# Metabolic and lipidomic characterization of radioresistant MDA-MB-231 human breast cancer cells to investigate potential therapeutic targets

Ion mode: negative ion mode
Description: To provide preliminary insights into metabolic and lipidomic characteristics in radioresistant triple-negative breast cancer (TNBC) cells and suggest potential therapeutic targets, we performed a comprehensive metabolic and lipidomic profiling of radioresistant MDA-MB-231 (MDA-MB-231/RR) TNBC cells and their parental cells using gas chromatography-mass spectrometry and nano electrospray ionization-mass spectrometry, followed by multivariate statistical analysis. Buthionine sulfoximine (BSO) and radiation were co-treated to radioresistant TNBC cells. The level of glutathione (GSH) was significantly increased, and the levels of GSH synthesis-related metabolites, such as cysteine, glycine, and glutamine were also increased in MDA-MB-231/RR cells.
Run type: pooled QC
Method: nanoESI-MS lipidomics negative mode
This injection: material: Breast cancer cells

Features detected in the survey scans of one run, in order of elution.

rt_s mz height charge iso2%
111 533.0 2.9e3 - -
111 556.3 2.7e3 - -
111 888.5 2.6e3 - -
111 1038.3 2.4e3 - -
111 626.3 2.4e3 - -
111 615.6 4.0e3 - -
111 861.6 3.2e3 - -
111 721.5 2.8e3 - -
111 1065.9 2.6e3 - -
111 614.0 3.9e3 - -
111 592.6 3.1e3 - -
111 790.9 2.5e3 - -
111 1042.5 2.2e3 1 -
111 784.8 3.8e3 - -
111 606.0 2.5e3 - -
111 808.3 4.9e3 - -
111 597.1 3.7e3 - -
111 809.7 3.4e3 - -
111 575.7 3.2e3 - -
111 510.5 2.8e3 - -
111 776.5 2.6e3 - -
112 539.0 5.9e3 - -
112 759.4 4.7e3 - -
112 598.0 2.8e3 - -
112 1065.0 2.4e3 - -
112 749.6 2.2e3 - -
112 790.4 5.0e3 - -
112 611.5 4.6e3 - -
112 606.8 4.6e3 - -
112 589.0 3.6e3 - -
112 775.6 3.6e3 1 -
112 591.8 3.3e3 - -
112 747.1 2.8e3 - -
112 883.6 2.2e3 1 -
112 608.1 5.4e3 - -
112 818.4 4.8e3 - -
112 590.1 4.5e3 - -
112 790.0 3.3e3 - -
112 844.4 2.6e3 - -
112 557.7 2.5e3 - -
112 549.3 2.6e3 - -
112 534.0 3.2e3 - -
112 1063.1 2.5e3 - -
112 596.1 6.0e3 - -
112 762.2 3.0e3 - -
112 791.4 2.3e3 - -
112 635.0 2.2e3 - -
112 577.1 2.5e3 - -
112 787.6 5.9e3 - -
112 592.1 4.7e3 - -
112 863.6 4.4e3 1 -
112 1037.8 2.5e3 - -
112 550.8 2.4e3 - -
113 718.6 5.9e3 - -
113 789.1 4.8e3 - -
113 790.4 4.0e3 - -
113 580.2 4.0e3 - -
113 750.5 3.7e3 - -
113 508.5 3.3e3 - -
113 512.1 2.9e3 - -
113 833.3 2.9e3 - -
113 748.6 4.6e3 - -
113 583.6 4.3e3 - -
113 887.6 5.7e3 - -
113 568.1 5.7e3 - -
113 509.3 4.8e3 - -
113 1039.5 2.6e3 - -
113 783.5 2.6e3 - -
113 624.2 2.4e3 1 -
113 587.7 5.2e3 - -
113 835.7 4.3e3 - -
113 534.4 3.5e3 - -
113 1041.4 2.5e3 1 -
113 792.4 2.4e3 - -
113 484.2 2.2e3 - -
113 616.8 3.1e3 - -
113 1066.7 3.0e3 - -
113 719.5 2.6e3 - -
113 832.6 2.3e3 - -
113 886.7 4.1e3 - -
113 549.9 3.2e3 - -
113 569.1 2.8e3 - -
113 1039.1 2.2e3 - -
113 809.3 3.4e3 - -
113 532.7 2.6e3 - -
114 595.7 3.8e3 - -
114 806.7 3.8e3 - -
114 719.6 3.8e3 1 -
114 761.6 3.7e3 - -
114 805.7 3.2e3 - -
114 578.8 2.5e3 - -
114 560.1 4.5e3 - -
114 580.1 3.6e3 - -
114 593.3 3.4e3 - -
114 861.6 3.3e3 - -
114 833.9 2.7e3 - -
114 1067.5 2.2e3 1 -
114 807.6 5.7e3 - -
114 759.5 4.6e3 - -
114 886.0 4.1e3 - -
114 632.0 3.6e3 - -
114 806.5 3.4e3 - -
114 721.5 2.6e3 - -
114 820.4 2.3e3 - -
114 624.1 2.3e3 - -
114 595.3 4.9e3 - -
114 863.6 4.4e3 - -
114 718.6 3.7e3 - -
114 612.9 3.5e3 - -
114 510.7 3.5e3 - -
114 534.2 3.3e3 - -
114 885.2 3.2e3 - -
114 599.6 2.6e3 - -
114 582.0 4.3e3 - -
114 808.8 4.1e3 - -
114 508.6 2.7e3 - -
114 640.0 2.6e3 - -
114 844.7 2.2e3 - -
114 792.4 2.2e3 - -
115 762.0 2.7e3 - -
115 831.7 2.6e3 - -
115 1065.1 2.6e3 - -
115 1059.6 2.5e3 - -
115 600.5 2.4e3 - -
115 811.4 2.3e3 1 -
115 842.4 2.2e3 - -
115 589.8 3.5e3 - -
115 775.6 2.9e3 - -
115 837.6 2.4e3 - -
115 612.4 4.5e3 - -
115 784.7 3.5e3 - -
115 551.2 2.9e3 - -
115 592.1 5.0e3 - -
115 560.2 4.1e3 - -
115 591.4 2.7e3 - -
115 886.7 4.5e3 - -
115 757.9 3.8e3 - -
115 556.1 2.6e3 - -
116 559.4 4.8e3 - -
116 596.6 4.5e3 - -
116 759.2 4.0e3 - -
116 567.7 3.8e3 - -
116 748.7 3.4e3 - -
116 591.1 3.4e3 - -
116 747.2 2.6e3 - -
116 774.5 2.4e3 - -
116 1038.6 2.3e3 - -
116 548.2 2.2e3 - -
116 578.2 4.9e3 - -
116 819.7 2.9e3 - -
116 791.4 2.8e3 - -
116 1065.8 2.8e3 - -
116 552.4 2.7e3 - -
116 1060.4 2.7e3 - -
116 1063.8 2.5e3 - -
116 818.4 4.3e3 - -
116 809.8 3.6e3 1 -
116 1065.6 3.4e3 - -
116 784.6 2.7e3 - -
116 1062.3 2.4e3 - -
116 747.7 5.8e3 1 -
116 588.2 3.9e3 - -
116 631.3 2.3e3 - -
116 888.6 2.8e3 1 -
116 592.7 2.2e3 - -
116 1068.6 2.2e3 - -
116 609.7 5.1e3 - -
116 718.6 5.0e3 - -
116 886.5 4.4e3 - -
116 614.4 3.3e3 - -
116 557.5 3.1e3 - -
116 626.1 2.4e3 - -
117 510.6 2.9e3 - -
117 835.0 2.2e3 - -
117 861.6 2.9e3 - -
117 626.4 2.4e3 - -
117 887.7 4.8e3 - -
117 805.5 3.3e3 - -
117 776.6 2.4e3 - -
117 774.5 2.4e3 - -
117 749.2 2.6e3 - -
117 581.6 2.5e3 - -
117 552.2 2.9e3 - -
117 746.5 2.2e3 - -
117 595.0 4.8e3 - -
117 567.7 3.5e3 - -
117 887.1 2.9e3 - -
117 1067.6 2.5e3 - -
117 641.2 2.3e3 - -
117 811.5 2.2e3 - -
118 590.3 4.9e3 - -
118 558.7 5.5e3 - -
118 861.5 2.6e3 - -
118 759.4 4.3e3 - -
118 566.4 5.9e3 - -
118 805.3 2.5e3 - -
118 508.6 4.2e3 - -
118 592.5 3.6e3 - -
118 883.7 2.4e3 - -
118 634.5 2.3e3 - -
